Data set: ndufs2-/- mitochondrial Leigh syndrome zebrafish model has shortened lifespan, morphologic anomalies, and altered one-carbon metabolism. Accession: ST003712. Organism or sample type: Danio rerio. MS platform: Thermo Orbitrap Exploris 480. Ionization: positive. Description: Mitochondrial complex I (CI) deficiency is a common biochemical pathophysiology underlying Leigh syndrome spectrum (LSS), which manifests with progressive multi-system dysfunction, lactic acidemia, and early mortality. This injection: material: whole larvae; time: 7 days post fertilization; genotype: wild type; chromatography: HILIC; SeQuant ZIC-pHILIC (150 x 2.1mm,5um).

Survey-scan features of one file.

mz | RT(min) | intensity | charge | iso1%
196.984 | 4.94 | 3.3e5 | - | -
204.029 | 4.94 | 2.7e5 | - | -
296.147 | 4.94 | 2.5e5 | - | -
521.273 | 4.94 | 1.9e5 | - | -
304.187 | 4.94 | 1.6e5 | - | -
101.107 | 4.94 | 1.3e5 | - | -
196.103 | 4.94 | 1.2e5 | - | -
277.047 | 4.94 | 9.7e4 | - | -
571.142 | 4.94 | 8.9e4 | - | -
304.176 | 4.94 | 8.8e4 | - | -
312.154 | 4.94 | 8.7e4 | - | -
184.065 | 4.94 | 8.6e4 | - | -
219.037 | 4.94 | 8.2e4 | - | -
497.150 | 4.94 | 7.8e4 | - | -
346.223 | 4.94 | 7.3e4 | - | -
686.201 | 4.94 | 7.2e4 | - | -
295.067 | 4.96 | 6.8e5 | 1 | 8
577.150 | 4.96 | 3.6e5 | - | -
165.065 | 4.96 | 3.6e5 | - | -
497.163 | 4.96 | 3.4e5 | 1 | 27
396.115 | 4.96 | 2.4e5 | - | -
593.124 | 4.96 | 2.4e5 | - | -
158.118 | 4.96 | 2.3e5 | - | -
175.999 | 4.96 | 2.0e5 | - | -
171.126 | 4.96 | 1.7e5 | - | -
218.142 | 4.96 | 1.7e5 | - | -
156.113 | 4.96 | 1.2e5 | - | -
615.106 | 4.96 | 1.0e5 | - | -
475.181 | 4.96 | 9.8e4 | - | -
226.776 | 4.96 | 9.5e4 | - | -
471.164 | 4.96 | 9.4e4 | - | -
380.257 | 4.96 | 8.4e4 | - | -
212.958 | 4.96 | 8.1e4 | - | -
274.166 | 4.96 | 7.8e4 | - | -
432.282 | 4.96 | 6.4e4 | - | -
239.091 | 4.99 | 5.2e5 | - | -
181.010 | 4.99 | 3.7e5 | - | -
104.107 | 4.99 | 2.9e5 | - | -
157.170 | 4.99 | 2.6e5 | - | -
311.041 | 4.99 | 1.9e5 | - | -
186.124 | 4.99 | 1.8e5 | - | -
261.073 | 4.99 | 1.4e5 | - | -
519.144 | 4.99 | 1.4e5 | - | -
185.059 | 4.99 | 1.4e5 | - | -
418.097 | 4.99 | 1.1e5 | - | -
1082.525 | 4.99 | 8.3e4 | 1 | 54
218.144 | 4.99 | 7.7e4 | - | -
220.083 | 5.01 | 8.1e5 | 1 | 11
298.032 | 5.01 | 4.6e5 | - | -
230.139 | 5.01 | 4.2e5 | - | -
583.256 | 5.01 | 3.2e5 | - | -
137.048 | 5.01 | 2.2e5 | - | -
290.172 | 5.01 | 1.4e5 | - | -
168.077 | 5.01 | 1.1e5 | - | -
628.384 | 5.01 | 9.0e4 | - | -
352.187 | 5.01 | 8.9e4 | - | -
167.079 | 5.01 | 7.9e4 | - | -
454.264 | 5.01 | 6.6e4 | - | -
282.058 | 5.03 | 5.2e5 | 1 | 10
247.167 | 5.03 | 4.5e5 | - | -
115.087 | 5.03 | 3.3e5 | - | -
271.075 | 5.03 | 2.4e5 | - | -
685.204 | 5.03 | 1.1e5 | - | -
314.006 | 5.03 | 1.0e5 | - | -
203.139 | 5.06 | 9.7e5 | 1 | 9
316.066 | 5.06 | 1.5e5 | - | -
332.040 | 5.06 | 1.1e5 | - | -
85.029 | 5.06 | 1.0e5 | - | -
607.382 | 5.06 | 6.9e4 | - | -
124.040 | 5.06 | 6.6e4 | - | -
294.084 | 5.08 | 8.0e5 | 1 | 12
252.073 | 5.08 | 3.7e5 | - | -
218.143 | 5.08 | 2.6e5 | - | -
240.121 | 5.08 | 1.4e5 | - | -
130.161 | 5.08 | 7.0e4 | - | -
584.259 | 5.11 | 1.3e5 | - | -
243.160 | 5.11 | 9.0e4 | - | -
276.192 | 5.11 | 8.8e4 | - | -
619.817 | 5.11 | 6.4e4 | 2 | 80
190.155 | 5.13 | 4.3e5 | - | -
253.119 | 5.13 | 1.8e5 | - | -
234.063 | 5.13 | 1.4e5 | - | -
583.394 | 5.15 | 8.7e4 | - | -
155.155 | 5.15 | 8.3e4 | - | -
231.084 | 5.15 | 7.6e4 | - | -
189.124 | 5.18 | 3.5e5 | - | -
822.456 | 5.18 | 1.8e5 | - | -
230.159 | 5.20 | 1.3e6 | 1 | 5
236.074 | 5.20 | 2.8e5 | - | -
194.103 | 5.20 | 1.2e5 | - | -
241.151 | 5.20 | 1.1e5 | - | -
635.341 | 5.20 | 9.6e4 | 1 | 45
132.988 | 5.20 | 7.6e4 | - | -
635.156 | 5.22 | 2.3e5 | - | -
238.083 | 5.22 | 1.9e5 | - | -
437.252 | 5.22 | 1.5e5 | 1 | 25
673.112 | 5.22 | 1.2e5 | - | -
294.146 | 5.22 | 1.0e5 | - | -
292.201 | 5.22 | 9.9e4 | - | -
727.357 | 5.22 | 7.9e4 | - | -
